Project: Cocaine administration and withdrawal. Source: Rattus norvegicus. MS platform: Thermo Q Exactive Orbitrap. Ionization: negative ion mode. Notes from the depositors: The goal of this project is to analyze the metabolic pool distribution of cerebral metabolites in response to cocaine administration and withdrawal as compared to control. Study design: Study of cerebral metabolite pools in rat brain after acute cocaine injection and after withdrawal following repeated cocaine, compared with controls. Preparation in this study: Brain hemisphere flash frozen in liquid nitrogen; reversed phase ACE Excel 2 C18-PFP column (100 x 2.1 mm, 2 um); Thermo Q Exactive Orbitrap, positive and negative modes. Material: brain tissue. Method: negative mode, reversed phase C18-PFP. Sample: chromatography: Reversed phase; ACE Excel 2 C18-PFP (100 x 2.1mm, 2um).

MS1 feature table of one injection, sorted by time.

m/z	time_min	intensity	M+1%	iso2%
739.1	5.99	1.0e4	-	-
838.8	5.99	1.0e4	85	-
780.4	5.99	9.2e3	-	-
219.3	5.99	6.1e3	-	-
857.4	6.00	4.3e4	-	-
395.3	6.00	3.3e4	-	-
556.3	6.00	2.8e4	-	-
907.2	6.00	1.7e4	-	-
364.5	6.00	1.3e4	-	-
565.7	6.00	1.2e4	-	-
955.6	6.00	1.2e4	-	-
520.4	6.00	1.0e4	-	-
881.1	6.00	1.0e4	-	-
414.6	6.00	9.9e3	-	-
799.7	6.00	8.6e3	-	-
231.2	6.00	8.4e3	-	-
837.0	6.00	7.6e3	-	-
589.5	6.00	7.4e3	-	-
748.7	6.00	7.4e3	-	-
821.6	6.00	6.7e3	-	-
533.0	6.00	6.6e3	-	-
622.3	6.00	5.8e3	-	-
665.8	6.00	3.7e4	53	28
634.7	6.00	1.9e4	45	-
811.2	6.00	1.8e4	-	-
909.1	6.00	1.5e4	-	-
519.7	6.00	1.4e4	-	-
796.0	6.00	1.4e4	-	-
848.5	6.00	1.4e4	-	-
712.5	6.00	1.3e4	-	-
959.0	6.00	1.3e4	77	-
981.3	6.00	1.2e4	56	-
977.2	6.00	1.1e4	-	-
766.5	6.00	1.1e4	-	-
692.9	6.00	1.0e4	-	-
706.6	6.00	1.0e4	-	-
994.3	6.00	9.7e3	-	-
708.3	6.00	9.5e3	-	-
348.4	6.00	8.7e3	-	-
575.3	6.00	7.8e3	-	-
921.4	6.00	6.9e3	-	-
413.1	6.00	6.7e3	-	-
138.1	6.00	5.6e3	-	-
351.4	6.01	3.5e4	-	-
603.9	6.01	2.5e4	53	-
763.3	6.01	1.5e4	-	-
363.4	6.01	1.4e4	-	-
679.6	6.01	1.3e4	-	-
940.1	6.01	9.8e3	-	-
167.0	6.01	9.4e3	-	-
385.3	6.01	8.7e3	-	-
779.8	6.01	7.3e3	-	-
974.3	6.01	7.0e3	-	-
443.2	6.01	5.4e3	-	-
886.4	6.02	2.9e4	-	-
854.3	6.02	1.8e4	-	-
889.5	6.02	1.7e4	-	-
629.3	6.02	1.6e4	-	-
898.4	6.02	1.5e4	-	-
655.7	6.02	1.5e4	-	-
829.8	6.02	1.5e4	-	-
653.6	6.02	8.4e3	-	-
165.1	6.02	6.6e3	-	-
137.0	6.02	6.0e3	-	-
823.6	6.03	2.2e4	-	-
643.2	6.03	1.4e4	-	-
327.3	6.03	1.4e4	-	-
910.1	6.03	1.3e4	-	-
669.0	6.03	1.2e4	-	-
508.5	6.03	1.0e4	-	-
291.3	6.03	9.3e3	-	-
900.6	6.03	8.9e3	-	-
169.1	6.03	7.1e3	-	-
713.8	6.03	5.8e3	-	-
670.8	6.03	5.2e3	-	-
979.3	6.03	4.4e4	-	-
657.6	6.03	3.8e4	-	-
782.6	6.03	1.4e4	65	-
678.9	6.03	1.3e4	-	-
695.6	6.03	1.2e4	-	-
958.1	6.03	1.2e4	-	-
992.4	6.03	1.1e4	-	-
714.6	6.03	9.4e3	-	-
712.8	6.03	7.9e3	-	-
798.5	6.03	7.7e3	-	-
568.4	6.03	6.0e3	-	-
173.0	6.04	1.1e4	-	-
906.8	6.04	9.5e3	-	-
999.6	6.04	7.6e3	-	-
683.5	6.04	6.6e3	-	-
145.0	6.04	5.4e3	-	-
658.6	6.05	4.1e4	-	-
884.8	6.05	3.3e4	-	-
869.5	6.05	3.3e4	-	-
395.8	6.05	2.1e4	-	-
928.1	6.05	2.0e4	-	-
639.6	6.05	1.9e4	43	-
808.3	6.05	1.6e4	-	-
171.1	6.05	1.5e4	-	-
694.5	6.05	1.2e4	-	-
963.6	6.05	1.1e4	-	-
641.6	6.05	9.9e3	-	-
507.5	6.05	9.9e3	-	-
570.1	6.05	9.7e3	-	-
401.7	6.05	9.3e3	-	-
973.8	6.05	9.1e3	-	-
880.5	6.05	8.4e3	-	-
360.5	6.05	8.1e3	-	-
692.5	6.05	6.9e3	-	-
801.2	6.05	3.1e4	-	-
715.9	6.05	2.2e4	-	-
860.0	6.05	2.0e4	-	-
434.5	6.05	2.0e4	-	-
809.4	6.05	1.6e4	-	-
918.4	6.05	1.3e4	-	-
799.4	6.05	1.3e4	-	-
506.4	6.05	1.3e4	-	-
672.9	6.05	1.2e4	58	-
797.5	6.05	1.1e4	-	-
944.1	6.05	1.0e4	-	-
592.8	6.05	9.9e3	-	-
941.9	6.05	9.7e3	-	-
609.3	6.05	9.2e3	-	-
618.0	6.05	8.9e3	-	-
477.5	6.05	6.4e3	-	-
557.9	6.05	5.9e3	-	-
983.0	6.05	5.8e3	-	-
435.2	6.06	4.3e4	29	-
885.3	6.06	4.1e4	-	-
866.3	6.06	3.0e4	-	-
904.2	6.06	2.9e4	-	-
807.8	6.06	2.1e4	-	-
684.8	6.06	1.7e4	-	-
676.7	6.06	1.6e4	59	-
637.4	6.06	1.4e4	-	-
899.2	6.06	1.2e4	-	-
987.9	6.06	1.2e4	-	-
394.4	6.06	1.1e4	-	-
836.4	6.06	9.1e3	-	-
835.5	6.06	8.9e3	-	-
949.6	6.06	8.7e3	-	-
632.4	6.06	7.3e3	-	-
945.5	6.06	6.2e3	-	-
697.5	6.06	5.6e3	-	-
449.2	6.06	5.5e3	-	-
824.1	6.07	2.7e4	-	-
85.0	6.07	1.3e4	-	-
840.3	6.07	9.7e3	-	-
431.4	6.07	8.5e3	-	-
724.9	6.07	6.7e3	-	-
562.7	6.07	6.4e3	-	-
361.4	6.07	5.5e3	-	-
658.9	6.07	3.7e4	-	-
859.2	6.07	3.6e4	-	-
655.2	6.07	2.1e4	-	-
384.8	6.07	1.7e4	-	-
415.1	6.07	1.7e4	-	-
129.0	6.07	1.6e4	-	-
848.0	6.07	1.5e4	-	-
633.1	6.07	1.5e4	-	-
680.5	6.07	1.4e4	-	-
943.5	6.07	9.4e3	-	-
257.2	6.07	7.5e3	-	-
741.6	6.08	4.1e4	-	-
886.7	6.08	2.5e4	54	-
953.8	6.08	1.8e4	-	-
664.0	6.08	1.6e4	-	-
919.0	6.08	1.5e4	-	-
838.3	6.08	1.3e4	-	-
636.1	6.08	1.2e4	-	-
931.5	6.08	1.2e4	-	-
938.0	6.08	1.2e4	-	-
924.1	6.08	1.1e4	-	-
628.8	6.08	1.0e4	-	-
711.7	6.08	9.6e3	-	-
534.7	6.08	8.6e3	-	-
617.1	6.08	6.5e3	-	-
627.5	6.08	6.1e3	-	-
621.2	6.08	5.9e3	-	-
472.4	6.08	5.4e3	-	-
718.6	6.09	3.0e4	-	-
823.9	6.09	2.5e4	-	-
888.9	6.09	1.8e4	-	-
685.1	6.09	1.7e4	-	-
946.6	6.09	1.2e4	-	-
750.4	6.09	1.1e4	-	-
523.5	6.09	1.1e4	-	-
756.1	6.09	8.6e3	-	-
998.5	6.09	6.8e3	-	-
945.0	6.09	6.2e3	-	-
493.2	6.09	5.6e3	-	-
749.3	6.09	5.2e3	-	-
759.6	6.10	4.5e4	-	-
527.3	6.10	4.4e4	44	21
351.4	6.10	4.1e4	-	-
867.2	6.10	2.0e4	-	-
815.0	6.10	1.6e4	-	-
851.5	6.10	1.4e4	-	-
944.6	6.10	1.2e4	-	-
957.8	6.10	1.1e4	-	-
938.7	6.10	1.1e4	-	-
702.3	6.10	1.1e4	-	-
745.1	6.10	8.4e3	-	-
598.9	6.10	8.2e3	-	-
575.3	6.10	5.4e3	-	-
579.2	6.10	5.3e3	-	-
807.2	6.10	4.4e4	-	-
890.3	6.10	2.9e4	-	-
776.5	6.10	2.3e4	-	-
533.5	6.10	1.5e4	-	-
984.8	6.10	1.5e4	-	-
882.2	6.10	1.5e4	-	-
989.6	6.10	1.2e4	-	-
656.3	6.10	1.2e4	-	-
631.0	6.10	1.1e4	-	-
630.2	6.10	1.0e4	-	-
578.6	6.10	1.0e4	-	-
362.4	6.10	8.9e3	-	-
579.8	6.10	8.3e3	-	-
743.7	6.10	8.1e3	-	-
563.7	6.10	7.7e3	-	-
181.0	6.10	7.4e3	-	-
412.6	6.10	7.3e3	-	-
784.8	6.10	6.1e3	-	-
239.1	6.10	5.8e3	-	-
920.2	6.10	5.6e3	-	-
662.0	6.11	2.3e4	-	-
765.4	6.11	2.1e4	47	-
953.3	6.11	1.9e4	-	-
883.1	6.11	1.8e4	-	-
909.3	6.11	1.7e4	61	-
663.6	6.11	1.6e4	-	-
115.0	6.11	1.5e4	-	-
669.3	6.11	1.2e4	-	-
898.1	6.11	1.2e4	-	-
975.6	6.11	9.5e3	-	-
443.4	6.11	8.0e3	-	-
357.1	6.11	7.7e3	-	-
642.9	6.11	7.0e3	-	-
574.6	6.11	5.7e3	-	-
978.8	6.12	4.4e4	57	-
885.7	6.12	3.9e4	-	-
905.2	6.12	1.6e4	-	-
636.6	6.12	1.6e4	-	-
915.6	6.12	1.5e4	-	-
855.5	6.12	1.4e4	-	-
522.6	6.12	1.4e4	-	-
710.8	6.12	1.3e4	-	-
767.5	6.12	1.1e4	-	-
946.2	6.12	9.0e3	-	-
780.5	6.12	8.6e3	-	-
754.7	6.12	8.0e3	-	-
798.4	6.12	7.9e3	-	-
962.5	6.12	6.3e3	-	-
865.7	6.13	3.3e4	-	-
978.4	6.13	2.8e4	89	-
926.3	6.13	2.5e4	43	-
352.5	6.13	2.0e4	-	-
894.4	6.13	1.9e4	-	-
774.6	6.13	1.7e4	77	-
777.6	6.13	1.7e4	-	-
778.5	6.13	1.7e4	-	-
826.2	6.13	1.4e4	-	-
935.8	6.13	1.3e4	-	-
956.3	6.13	1.3e4	-	-
745.8	6.13	1.2e4	-	-
784.5	6.13	1.2e4	-	-
703.6	6.13	9.7e3	-	-
753.6	6.13	9.5e3	-	-
594.0	6.13	9.1e3	-	-
667.6	6.13	9.0e3	-	-
635.2	6.13	8.0e3	-	-
971.5	6.13	8.0e3	-	-
582.4	6.13	7.8e3	-	-
949.0	6.13	6.9e3	-	-
747.4	6.13	6.2e3	-	-
756.6	6.13	6.2e3	48	-
596.5	6.13	6.0e3	-	-
374.6	6.13	5.9e3	-	-
622.1	6.13	5.7e3	-	-
979.3	6.13	3.2e4	-	-
689.7	6.13	2.4e4	45	-
651.5	6.13	1.8e4	-	-
666.5	6.13	1.3e4	-	-
278.4	6.13	1.3e4	-	-
950.0	6.13	1.2e4	-	-
939.7	6.13	1.0e4	-	-
316.3	6.13	8.2e3	-	-
414.6	6.13	7.1e3	-	-
601.5	6.13	6.4e3	-	-
926.8	6.14	2.0e4	-	-
936.4	6.14	1.7e4	-	-
680.8	6.14	1.7e4	-	-
770.8	6.14	1.2e4	-	-
465.5	6.14	1.2e4	-	-
319.3	6.14	1.1e4	-	-
749.7	6.14	1.1e4	-	-
685.9	6.14	1.0e4	-	-
880.0	6.14	8.6e3	-	-
712.2	6.14	7.6e3	-	-
934.5	6.14	7.2e3	-	-
326.4	6.14	6.9e3	-	-
604.4	6.14	5.3e3	-	-
883.4	6.15	2.2e4	-	-
878.3	6.15	2.1e4	-	-
872.3	6.15	2.0e4	-	-
392.5	6.15	1.8e4	-	-
903.3	6.15	1.5e4	-	-
353.3	6.15	1.4e4	-	-
981.7	6.15	1.2e4	-	-
702.6	6.15	1.2e4	-	-
666.9	6.15	1.1e4	-	-
957.4	6.15	1.1e4	-	-
423.4	6.15	8.5e3	-	-
932.2	6.15	8.4e3	-	-
583.4	6.15	8.0e3	-	-
739.0	6.15	7.6e3	-	-
421.4	6.15	7.5e3	-	-
637.8	6.15	7.4e3	-	-
625.5	6.15	6.7e3	-	-
313.3	6.15	5.8e3	-	-
810.2	6.16	3.5e4	-	-
662.4	6.16	1.7e4	-	-
287.3	6.16	1.3e4	-	-
893.4	6.16	1.2e4	-	-
940.0	6.16	1.2e4	-	-
862.2	6.16	1.2e4	-	-
653.3	6.16	8.4e3	-	-
669.8	6.16	8.3e3	-	-
881.1	6.16	8.1e3	-	-
992.7	6.16	7.6e3	-	-
947.8	6.16	6.8e3	-	-
393.2	6.16	4.3e4	30	15
422.6	6.16	3.2e4	34	-
650.8	6.16	2.1e4	-	-
304.5	6.16	1.5e4	-	-
906.4	6.16	1.5e4	-	-
779.4	6.16	8.6e3	-	-
758.4	6.16	7.4e3	-	-
815.4	6.17	2.8e4	-	-
894.1	6.17	2.8e4	-	-
715.9	6.17	2.2e4	-	-
879.1	6.17	1.9e4	-	-
663.0	6.17	1.9e4	-	-
619.9	6.17	1.2e4	49	-
927.7	6.17	1.2e4	-	-
786.4	6.17	1.1e4	-	-
723.6	6.17	8.3e3	-	-
578.9	6.17	6.9e3	-	-
607.8	6.17	5.7e3	-	-
613.6	6.17	5.6e3	-	-
869.6	6.18	3.9e4	-	-
441.4	6.18	1.9e4	31	-
908.2	6.18	1.8e4	-	-
369.4	6.18	1.4e4	-	-
553.4	6.18	1.1e4	-	-
819.7	6.18	1.0e4	72	-
961.8	6.18	1.0e4	-	-
796.3	6.18	9.4e3	-	-
554.4	6.18	8.7e3	-	-
370.5	6.18	7.5e3	-	-
999.6	6.18	7.5e3	-	-
798.1	6.18	7.3e3	-	-
609.5	6.18	6.7e3	-	-
976.0	6.18	6.4e3	-	-
794.3	6.18	3.6e4	-	-
425.3	6.18	2.5e4	44	-
834.5	6.18	1.8e4	-	-
897.7	6.18	1.6e4	-	-
809.3	6.18	1.5e4	-	-
914.3	6.18	1.4e4	-	-
620.5	6.18	1.3e4	-	-
989.9	6.18	1.1e4	-	-
751.3	6.18	6.8e3	-	-
706.9	6.18	5.9e3	-	-
863.7	6.19	4.5e4	-	-
902.6	6.19	2.2e4	-	-
481.4	6.19	1.8e4	26	-
721.6	6.19	1.7e4	55	-
915.2	6.19	1.7e4	-	-
958.5	6.19	1.0e4	-	-
652.5	6.19	9.8e3	51	-
944.6	6.19	9.5e3	-	-
972.1	6.19	9.2e3	-	-
633.0	6.19	8.1e3	-	-
161.1	6.19	6.9e3	-	-
764.6	6.19	6.7e3	-	-
827.6	6.20	3.7e4	-	-
644.6	6.20	3.4e4	-	-
864.3	6.20	2.8e4	-	-
954.1	6.20	2.2e4	-	-
924.9	6.20	2.0e4	81	-
712.5	6.20	2.0e4	-	-
895.2	6.20	1.8e4	-	-
665.5	6.20	1.4e4	-	-
910.3	6.20	1.3e4	-	-
771.3	6.20	1.1e4	54	-
982.5	6.20	1.1e4	-	-
744.5	6.20	1.1e4	-	-
666.6	6.20	9.9e3	-	-
